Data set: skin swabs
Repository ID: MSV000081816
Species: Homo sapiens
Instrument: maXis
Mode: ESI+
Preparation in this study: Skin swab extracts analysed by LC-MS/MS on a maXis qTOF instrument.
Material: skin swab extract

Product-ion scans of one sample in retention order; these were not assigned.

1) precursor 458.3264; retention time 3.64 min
[87.0434, 34] [89.0575, 32] [103.0369, 16] [103.0618, 16] [133.0773, 22] [175.1188, 15] [181.1006, 20] [189.0393, 24] [189.1145, 25] [207.1548, 33] [217.1333, 18] [219.1445, 33] [221.0825, 25] [223.1623, 20] [226.0835, 20] [233.9746, 16] [235.1036, 12] [256.1130, 14] [274.1213, 16] [289.1786, 22] [291.1975, 16] [328.8365, 26] [350.1814, 17] [358.9557, 21] [365.1429, 22] [372.0711, 16] [374.1064, 27] [385.2410, 26] [396.0079, 12] [410.1885, 24] [417.9760, 13] [430.9041, 46] [441.3042, 100] [445.2995, 16] [450.7240, 13] [458.3328, 41]

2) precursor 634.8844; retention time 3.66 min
[87.0477, 32] [103.0368, 56] [107.0687, 48] [117.0918, 28] [133.0845, 100] [133.1096, 42] [153.0787, 50] [159.0939, 44] [175.0866, 40] [177.1129, 82] [177.1487, 45] [180.1325, 41] [193.0494, 41] [221.1382, 67] [222.1395, 37] [228.1249, 30] [243.1568, 57] [272.1240, 48] [287.1496, 34] [291.1934, 28] [323.1671, 63] [339.2028, 33] [353.2187, 27] [361.7372, 63] [366.7517, 31] [373.1506, 34] [385.2394, 31] [429.2250, 54] [473.1866, 33] [537.2874, 29] [547.3054, 37] [560.3315, 28] [573.2899, 28] [595.3254, 28] [597.3477, 37] [606.6747, 41]

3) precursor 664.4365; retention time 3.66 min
[89.0462, 10] [89.0600, 28] [113.0593, 10] [117.0913, 11] [131.0692, 8] [133.0873, 100] [146.0957, 9] [175.0921, 17] [177.0511, 15] [177.1085, 42] [193.0456, 7] [221.1379, 11] [227.9222, 8] [237.0723, 13] [251.1463, 10] [265.1689, 8] [266.1805, 8] [282.1856, 8] [309.1903, 11] [312.1348, 8] [317.7010, 9] [318.2024, 9] [385.2413, 11] [423.1505, 9] [457.9854, 9] [461.1456, 9] [604.3925, 9] [614.3249, 9] [622.0255, 24] [623.0471, 16] [647.4437, 9] [651.3305, 20] [656.9090, 40] [657.4075, 36] [657.8956, 9] [664.4402, 49]

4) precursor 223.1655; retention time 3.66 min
[95.0857, 11] [105.0687, 16] [107.0845, 15] [109.0648, 12] [117.0704, 10] [121.0643, 10] [133.0961, 8] [141.0956, 11] [147.1178, 12] [159.1224, 21] [164.0531, 6] [177.1430, 10] [177.1608, 9] [187.1443, 52] [188.1508, 19] [205.0810, 9] [205.1581, 100] [206.1624, 11]

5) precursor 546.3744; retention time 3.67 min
[87.0456, 9] [101.0600, 11] [103.0776, 24] [107.0521, 18] [109.0982, 15] [133.0860, 16] [145.0886, 8] [147.1069, 11] [161.1273, 11] [165.0135, 14] [175.1104, 8] [178.1178, 10] [189.1105, 8] [205.1577, 8] [206.1634, 14] [215.0792, 9] [244.1193, 11] [247.1314, 12] [249.1660, 14] [257.1381, 9] [263.1837, 9] [263.2387, 11] [264.1880, 9] [277.0253, 10] [282.0671, 9] [293.1900, 24] [346.9374, 10] [366.2517, 9] [380.1607, 10] [386.1732, 9] [453.3024, 10] [454.3077, 11] [529.3574, 49] [530.1621, 8] [530.3487, 15] [546.3769, 100]

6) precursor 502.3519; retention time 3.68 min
[133.0853, 37] [175.1223, 19] [177.1122, 19] [191.1235, 34] [193.1009, 22] [205.1387, 47] [219.1217, 14] [221.1376, 19] [227.1276, 22] [228.1206, 21] [233.1260, 26] [247.1505, 20] [249.1935, 22] [261.0951, 25] [263.1604, 34] [286.0558, 16] [295.1880, 31] [307.2080, 24] [351.2309, 27] [385.2537, 30] [392.2643, 21] [405.2097, 15] [407.2260, 17] [420.0976, 27] [425.1524, 20] [437.1738, 15] [449.1502, 18] [455.3360, 19] [465.2527, 15] [469.2243, 25] [485.3364, 76] [486.3263, 39] [487.3327, 19] [488.2157, 17] [500.3415, 41] [502.3524, 100]

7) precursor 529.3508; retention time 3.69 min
[101.0584, 28] [101.0937, 33] [103.0425, 45] [103.0733, 40] [131.0716, 31] [133.0843, 49] [147.1007, 63] [173.0902, 32] [191.1215, 100] [205.1433, 67] [209.1363, 47] [228.1200, 39] [244.1709, 27] [261.1162, 31] [267.1838, 29] [305.1717, 32] [309.1822, 25] [321.1638, 25] [337.9721, 26] [349.1857, 29] [387.1746, 22] [395.2667, 35] [404.2221, 40] [428.2049, 29] [433.6950, 40] [435.3331, 26] [437.2271, 23] [485.9345, 26] [494.1221, 24] [505.1106, 32] [510.3849, 27] [510.4359, 51] [519.1956, 35] [526.2467, 23] [526.3928, 98] [527.4006, 40]

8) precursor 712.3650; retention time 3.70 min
[133.0855, 14] [134.0881, 5] [149.0249, 6] [166.0907, 7] [177.1085, 14] [193.0460, 63] [237.0712, 50] [238.0774, 14] [273.1861, 5] [302.1684, 5] [325.1219, 8] [345.1496, 7] [361.1660, 5] [367.1459, 5] [369.1606, 6] [370.1546, 5] [385.2505, 10] [397.6533, 8] [445.1597, 5] [451.1927, 11] [492.2784, 5] [506.2138, 5] [511.3417, 7] [623.2593, 5] [645.8608, 5] [677.3766, 5] [695.3500, 10] [697.3493, 7] [701.4195, 6] [708.4739, 5] [709.4751, 10] [709.9340, 8] [710.2885, 6] [710.3987, 6] [710.4404, 14] [712.3747, 100]

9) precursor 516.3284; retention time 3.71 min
[87.0493, 25] [89.0595, 22] [89.0760, 27] [103.0387, 71] [127.0378, 17] [133.0860, 24] [155.0935, 6] [187.1366, 21] [193.0446, 11] [208.0987, 20] [216.0642, 24] [233.0710, 29] [235.1545, 24] [244.9109, 20] [245.1635, 19] [261.1570, 14] [313.1844, 12] [342.2301, 14] [359.1839, 23] [360.1826, 17] [363.8843, 18] [390.1649, 19] [391.2080, 27] [436.2834, 21] [452.0866, 14] [471.2613, 14] [474.7813, 36] [477.0368, 11] [479.3166, 25] [499.2948, 18] [499.3217, 17] [499.3598, 7] [500.3205, 26] [512.3700, 10] [514.3149, 19] [516.3333, 100]

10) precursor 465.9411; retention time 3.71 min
[89.0612, 28] [101.0583, 7] [102.0682, 14] [103.0406, 7] [117.0981, 8] [124.0788, 8] [131.0703, 9] [133.0853, 100] [134.0875, 7] [135.0988, 6] [146.0915, 8] [155.0954, 16] [166.0854, 10] [177.1110, 53] [178.1129, 9] [196.1311, 7] [198.1258, 7] [199.1184, 8] [203.1231, 7] [221.1357, 35] [226.0915, 9] [228.1252, 10] [233.0652, 7] [252.1592, 8] [254.1384, 12] [265.1578, 8] [300.0765, 7] [307.1753, 6] [309.2021, 7] [350.6789, 7] [353.2219, 15] [447.5337, 7] [456.7905, 8] [458.9589, 7] [461.9235, 8] [464.2985, 6]

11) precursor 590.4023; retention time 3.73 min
[89.0622, 4] [121.0608, 8] [133.0823, 8] [143.1056, 5] [147.0973, 13] [191.1303, 5] [228.1214, 6] [239.1563, 6] [281.1655, 5] [282.1844, 5] [290.1086, 4] [303.2152, 4] [307.1673, 5] [312.0773, 5] [313.1408, 4] [318.9205, 5] [324.1149, 5] [337.0927, 7] [349.2187, 4] [351.2409, 4] [361.1130, 5] [383.0616, 6] [425.1297, 5] [429.2605, 7] [433.0323, 5] [451.1841, 8] [460.2375, 5] [474.1436, 4] [516.8394, 4] [517.3537, 4] [529.3287, 6] [542.1445, 6] [549.0754, 5] [573.3832, 23] [588.3684, 6] [590.4100, 100]

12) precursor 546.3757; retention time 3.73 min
[103.0385, 71] [103.0736, 56] [133.0826, 54] [145.0909, 58] [147.0969, 50] [152.0944, 44] [177.1110, 47] [191.1285, 50] [192.1396, 78] [211.0617, 37] [219.1201, 62] [225.0827, 46] [249.1728, 46] [251.1461, 57] [252.1542, 49] [265.1806, 43] [268.1826, 47] [278.1793, 43] [284.1775, 44] [301.9899, 36] [314.8191, 48] [321.2202, 44] [361.1989, 71] [395.2592, 40] [396.2604, 35] [452.9908, 36] [454.2668, 62] [462.2462, 37] [503.1400, 38] [508.1202, 64] [523.7917, 56] [529.3120, 44] [529.3500, 100] [530.3641, 84] [544.2696, 39] [544.3644, 94]

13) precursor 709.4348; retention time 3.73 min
[89.0611, 27] [103.0395, 34] [115.0708, 32] [133.0841, 98] [144.0818, 39] [168.1030, 34] [193.0513, 100] [195.0575, 40] [199.1241, 30] [222.1372, 46] [264.1663, 27] [311.2361, 44] [324.1198, 26] [325.1273, 38] [334.1904, 30] [342.2165, 34] [360.1697, 37] [369.1504, 58] [372.9663, 29] [382.8508, 39] [437.9647, 31] [441.0058, 33] [443.0112, 26] [452.2062, 31] [461.0885, 26] [463.2554, 33] [470.1797, 33] [513.1093, 26] [525.3138, 25] [612.2218, 28] [672.1267, 26] [677.8635, 39] [689.1434, 25] [692.9158, 25] [695.3327, 26] [700.9375, 49]

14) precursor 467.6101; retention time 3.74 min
[89.0583, 40] [101.0686, 19] [103.0465, 17] [117.0919, 13] [133.0854, 100] [144.0784, 19] [155.0991, 19] [169.1005, 11] [177.1105, 52] [178.1473, 11] [187.0980, 13] [195.1385, 14] [196.1185, 17] [215.1258, 46] [218.1723, 10] [226.1006, 12] [228.1211, 27] [229.1260, 18] [236.1033, 18] [259.0815, 12] [259.1435, 12] [261.1367, 12] [284.1740, 12] [303.1758, 12] [306.2751, 11] [309.1908, 19] [354.6749, 15] [364.1861, 14] [371.3147, 10] [405.1085, 10] [408.7066, 17] [435.2653, 14] [437.2341, 23] [441.2777, 13] [454.9241, 17] [458.2667, 16]

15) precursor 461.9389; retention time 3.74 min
[83.0533, 18] [89.0608, 61] [102.0667, 35] [111.0748, 33] [133.0842, 92] [134.0923, 19] [173.0125, 20] [175.0994, 28] [177.1092, 100] [199.1217, 25] [221.1606, 18] [222.8756, 15] [228.1260, 20] [240.1521, 26] [258.9627, 33] [265.1667, 19] [277.1429, 23] [283.1648, 17] [304.1669, 22] [309.1970, 29] [311.1392, 18] [330.1142, 19] [332.2308, 17] [343.2227, 19] [355.2466, 26] [364.2002, 18] [395.1449, 34] [396.0839, 28] [400.2294, 21] [403.1117, 15] [422.0779, 29] [435.2027, 21] [449.1045, 20] [451.7312, 21] [457.0833, 24] [459.1992, 18]

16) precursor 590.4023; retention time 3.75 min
[87.0450, 4] [103.0364, 4] [103.0706, 4] [104.0787, 4] [115.0749, 8] [117.0889, 4] [133.0845, 4] [135.1068, 6] [147.1030, 7] [175.1168, 3] [177.1097, 6] [191.1233, 9] [203.1194, 5] [205.1400, 4] [219.1601, 4] [232.1176, 4] [235.1512, 4] [249.1655, 4] [263.1898, 4] [293.1960, 7] [305.1902, 3] [325.2258, 3] [339.7087, 4] [352.0634, 4] [369.2485, 4] [381.2376, 5] [383.2037, 3] [395.2801, 6] [409.2738, 5] [573.3817, 18] [573.5806, 3] [574.3809, 11] [575.3810, 8] [588.3420, 5] [588.3920, 4] [590.4102, 100]

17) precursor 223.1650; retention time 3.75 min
[117.0711, 53] [121.1004, 17] [137.9666, 56] [139.9594, 75] [146.0978, 61] [163.1470, 70] [164.1508, 43] [187.1128, 64] [187.1453, 64] [198.9459, 55] [205.1503, 100]

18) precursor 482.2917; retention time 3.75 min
[89.0598, 47] [117.0878, 20] [133.0843, 100] [144.0717, 11] [151.0971, 9] [155.0979, 9] [166.0924, 11] [177.1072, 17] [178.1145, 19] [179.1324, 7] [188.1044, 9] [199.1213, 11] [211.1367, 7] [221.1348, 22] [244.1503, 7] [247.1031, 15] [251.1650, 8] [254.1343, 8] [269.1386, 7] [277.1382, 6] [291.1644, 7] [293.1684, 11] [309.1066, 7] [349.1787, 8] [353.2121, 11] [374.2788, 9] [379.1349, 7] [388.3065, 7] [397.2570, 9] [409.9204, 9] [415.2428, 10] [422.1983, 7] [435.2128, 12] [438.2454, 9] [459.2799, 10] [480.3013, 8]

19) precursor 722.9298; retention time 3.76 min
[87.0418, 43] [129.1028, 34] [133.0820, 75] [163.0716, 24] [177.1098, 100] [217.0939, 35] [219.1158, 25] [227.1059, 37] [228.1225, 37] [233.1173, 31] [237.0586, 34] [243.1686, 28] [263.1689, 34] [276.2080, 54] [291.0921, 35] [295.1107, 27] [309.1946, 41] [314.1900, 36] [322.9157, 32] [339.7150, 30] [342.1327, 30] [367.1780, 28] [372.7310, 39] [412.1866, 29] [433.0715, 42] [472.9800, 25] [480.1241, 31] [523.2800, 30] [530.0229, 30] [559.1901, 33] [591.1824, 23] [620.8837, 25] [687.4162, 25] [718.9717, 62] [721.3945, 31] [722.9382, 43]

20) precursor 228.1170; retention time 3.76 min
[90.9758, 19] [137.0969, 10] [210.1841, 25] [228.1194, 100]

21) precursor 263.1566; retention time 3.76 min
[179.0941, 18] [199.1085, 27] [235.1581, 14] [236.1710, 15] [258.8452, 5] [263.1600, 100]

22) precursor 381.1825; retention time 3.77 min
[109.0647, 10] [123.1157, 7] [131.0725, 7] [131.0911, 6] [133.0818, 10] [145.0975, 7] [146.1034, 8] [147.1203, 6] [163.1114, 17] [173.0952, 9] [175.1516, 7] [191.1057, 100] [192.0981, 8] [196.9215, 8] [209.1219, 12] [215.1061, 8] [219.0998, 8] [227.1683, 8] [228.1181, 6] [233.1122, 10] [243.1724, 9] [259.1669, 7] [262.1234, 11] [267.1170, 7] [269.1410, 7] [271.1660, 31] [286.1633, 7] [293.1479, 8] [303.1906, 6] [317.1838, 13] [326.1262, 8] [335.1947, 9] [345.1266, 7] [345.1696, 39] [363.1804, 8] [379.2033, 6]

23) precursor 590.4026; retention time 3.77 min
[87.0453, 32] [103.0746, 18] [131.1046, 15] [133.0840, 21] [147.1025, 32] [161.1233, 23] [177.1111, 14] [206.1339, 10] [210.0991, 13] [234.9816, 14] [235.1557, 19] [239.0790, 12] [241.0327, 14] [249.1402, 13] [251.0241, 19] [264.1490, 9] [291.0352, 14] [292.1634, 10] [311.2132, 12] [336.1932, 10] [384.1792, 13] [385.2338, 16] [421.1850, 10] [465.0253, 9] [485.0960, 9] [547.0032, 17] [555.1411, 14] [558.1978, 11] [573.3825, 18] [574.3879, 23] [575.2764, 10] [575.3921, 19] [582.2902, 14] [582.7643, 11] [588.3873, 13] [590.4070, 100]

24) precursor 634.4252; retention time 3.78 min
[89.0554, 53] [89.1099, 62] [101.0584, 52] [147.1076, 39] [177.1063, 42] [191.1167, 86] [206.1403, 42] [209.1419, 46] [210.1911, 40] [221.0784, 52] [262.1009, 44] [309.1925, 41] [311.1781, 39] [335.2171, 39] [343.0355, 36] [367.2257, 44] [373.2007, 47] [376.2166, 30] [387.1782, 33] [396.2166, 39] [414.2728, 30] [436.2635, 39] [450.9674, 50] [453.2744, 41] [502.3289, 55] [513.2018, 55] [536.3239, 38] [541.2585, 41] [570.9833, 41] [586.2297, 45] [587.3555, 39] [617.3622, 33] [617.4114, 100] [618.4295, 47] [631.3196, 41] [632.4142, 39]

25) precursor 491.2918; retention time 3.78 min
[89.0604, 17] [103.0764, 23] [131.0710, 18] [132.0755, 28] [133.0869, 86] [134.0864, 15] [159.1060, 13] [177.1121, 100] [178.1158, 16] [181.1168, 14] [188.1024, 28] [199.1305, 21] [203.1236, 13] [221.1368, 12] [229.1592, 19] [239.1390, 14] [243.1509, 45] [248.0203, 17] [259.1825, 15] [261.1334, 25] [263.1479, 18] [291.1792, 22] [310.1886, 17] [320.1699, 15] [328.2004, 18] [353.2316, 19] [365.0530, 13] [371.2331, 14] [374.2930, 19] [431.9673, 16] [441.2797, 27] [455.2433, 13] [475.0165, 15] [477.1450, 14] [489.2600, 21] [489.3432, 16]

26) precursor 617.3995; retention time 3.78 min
[87.0460, 27] [89.0584, 44] [133.0864, 71] [147.1055, 35] [178.1135, 33] [189.1127, 35] [191.1256, 54] [226.0999, 27] [228.1298, 36] [230.1220, 25] [234.1299, 22] [245.1170, 20] [247.1876, 24] [261.1044, 34] [279.2168, 20] [288.2114, 19] [290.1673, 20] [291.0660, 31] [303.2077, 28] [306.1689, 30] [346.9203, 36] [355.2279, 41] [369.0165, 27] [376.2998, 22] [395.1819, 17] [409.2651, 24] [431.1306, 19] [443.1897, 17] [446.3514, 36] [459.1615, 22] [554.3171, 29] [573.3259, 19] [578.3083, 25] [581.2184, 12] [601.4020, 22] [614.4411, 100]

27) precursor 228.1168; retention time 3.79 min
[186.9566, 11] [189.8223, 5] [204.9662, 16] [228.1208, 100]

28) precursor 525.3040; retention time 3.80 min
[89.0605, 41] [124.0761, 10] [133.0837, 100] [145.0127, 10] [146.0947, 12] [155.0992, 8] [177.1076, 23] [178.1294, 8] [199.1286, 11] [199.1522, 8] [214.1223, 11] [221.1403, 13] [226.1535, 8] [228.1329, 8] [240.1106, 10] [259.1172, 8] [265.1647, 12] [271.1625, 10] [276.1435, 10] [280.0412, 10] [322.1920, 8] [380.2230, 8] [397.2571, 11] [415.2561, 10] [424.2487, 8] [459.2310, 9] [479.2509, 13] [481.2561, 11] [503.3081, 11] [510.3623, 8] [511.9771, 13] [520.9727, 9] [521.2964, 8] [525.2988, 27]

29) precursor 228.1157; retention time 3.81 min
[182.1286, 77] [186.9563, 100] [195.1355, 65] [209.0711, 46] [211.1973, 36] [213.0516, 56]

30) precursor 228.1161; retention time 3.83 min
[108.0870, 89] [128.9558, 70] [160.0824, 100] [167.1042, 91] [173.0043, 86] [191.0987, 43]

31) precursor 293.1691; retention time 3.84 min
[151.0723, 3] [157.0416, 2] [171.1150, 11] [173.1262, 2] [193.1184, 2] [199.1467, 3] [201.1651, 6] [203.0889, 3] [205.1599, 2] [208.1737, 2] [211.1394, 3] [219.1629, 4] [228.1490, 3] [229.1574, 14] [230.1567, 8] [247.1677, 100] [248.1685, 14] [249.1804, 3] [266.1880, 3] [275.1635, 9] [288.1916, 3] [293.1711, 36]

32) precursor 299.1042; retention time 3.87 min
[167.0645, 8] [179.1434, 42] [226.1660, 28] [233.1356, 48] [239.2367, 30] [242.1143, 23] [257.2447, 100] [263.1270, 27] [277.0923, 54] [297.1822, 40]

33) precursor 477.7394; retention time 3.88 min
[87.0487, 9] [133.0805, 8] [149.0234, 14] [155.0632, 8] [174.0748, 12] [175.0242, 9] [189.0436, 8] [193.0476, 100] [194.0506, 19] [228.1234, 10] [237.0741, 53] [245.1475, 9] [258.1116, 10] [269.1146, 9] [279.1293, 10] [298.0605, 8] [325.1303, 8] [329.1660, 9] [345.1685, 8] [366.0804, 8] [377.2114, 11] [389.1590, 10] [419.1389, 11] [460.7385, 12] [464.2440, 14] [466.7544, 13] [469.2289, 21] [469.7480, 12] [476.0970, 9]

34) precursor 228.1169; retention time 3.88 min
[145.9404, 100] [210.1171, 78]

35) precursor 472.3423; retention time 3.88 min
[103.0767, 68] [107.0845, 34] [117.0937, 48] [145.0844, 34] [175.1347, 24] [177.1098, 30] [188.0961, 46] [193.0513, 100] [205.1518, 38] [228.1180, 20] [236.0643, 20] [237.0722, 33] [255.7836, 40] [263.1753, 23] [265.1451, 21] [265.9013, 34] [276.1551, 25] [309.2013, 23] [348.0501, 25] [378.1641, 25] [383.2065, 24] [396.9940, 27] [398.2252, 27] [400.0087, 37] [402.1926, 23] [420.2019, 20] [449.1487, 33] [454.3263, 20] [455.3144, 92] [456.3105, 20] [457.3399, 21] [462.7406, 27] [463.2154, 31] [468.3821, 20] [469.2344, 45] [470.3372, 46]

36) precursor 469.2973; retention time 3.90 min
[89.0498, 38] [89.0631, 45] [101.0603, 22] [115.0779, 42] [139.0484, 29] [146.1070, 29] [177.1086, 19] [189.0421, 21] [193.0484, 100] [228.1153, 25] [249.0374, 22] [252.0444, 31] [255.1318, 19] [265.1667, 25] [295.6886, 39] [322.9456, 17] [324.0351, 21] [346.2509, 27] [354.2550, 27] [359.1613, 16] [370.1616, 20] [375.1550, 22] [381.0411, 17] [386.1897, 19] [387.0310, 18] [397.2713, 20] [405.2058, 36] [425.2715, 21] [441.2744, 27] [455.3038, 24] [455.3407, 31] [467.2808, 93]

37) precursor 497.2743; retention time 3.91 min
[103.0730, 10] [131.0681, 8] [133.0989, 12] [137.0619, 12] [147.0720, 11] [147.0980, 24] [168.1256, 12] [169.0184, 10] [174.1137, 7] [175.1266, 8] [193.0490, 100] [194.0590, 17] [195.0968, 15] [237.0751, 52] [238.0769, 9] [247.8367, 12] [272.1714, 10] [275.1380, 8] [281.0963, 11] [310.1592, 12] [325.1216, 10] [339.0947, 14] [356.1845, 9] [364.2370, 9] [369.1588, 13] [371.2325, 7] [426.8094, 9] [446.1155, 7] [457.2051, 10] [460.3282, 14] [464.2764, 11] [475.2088, 8] [479.1096, 9] [488.7727, 17] [489.2970, 11] [495.2615, 10]

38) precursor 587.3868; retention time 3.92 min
[103.0407, 37] [103.0733, 23] [117.0942, 19] [125.0588, 18] [131.0777, 16] [133.0869, 100] [134.0877, 17] [134.1505, 18] [135.0895, 21] [144.0741, 26] [147.0673, 19] [161.1150, 23] [168.1157, 36] [177.1212, 37] [208.8948, 18] [219.1220, 23] [246.1528, 17] [276.1931, 18] [287.6835, 30] [293.1895, 33] [319.1116, 19] [321.2267, 18] [351.2421, 31] [367.1931, 17] [371.2234, 23] [404.1190, 17] [439.1873, 16] [458.3071, 19] [469.2244, 18] [499.9742, 22] [528.0066, 16] [535.9905, 30] [543.3605, 30] [572.2975, 16] [573.3459, 28] [582.6383, 24]

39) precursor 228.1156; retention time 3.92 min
[95.0868, 10] [164.1469, 5] [206.9684, 3] [210.1498, 12] [223.0574, 8] [228.1188, 100]

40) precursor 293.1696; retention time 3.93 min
[81.0718, 4] [95.0855, 4] [107.0827, 3] [109.1036, 5] [121.0665, 3] [123.0816, 4] [123.1205, 4] [147.1147, 2] [159.1163, 12] [161.0943, 3] [165.1317, 4] [169.1010, 5] [177.1363, 3] [199.0550, 3] [200.1186, 3] [201.1248, 4] [209.9424, 4] [211.1515, 8] [212.1438, 4] [214.1245, 3] [229.1592, 24] [230.1626, 7] [231.1754, 4] [247.1689, 100] [248.1389, 3] [248.1684, 23] [249.1805, 7] [251.9937, 4] [257.1487, 8] [258.0389, 2] [275.1664, 3] [288.1946, 7] [291.1585, 2] [293.1731, 19]
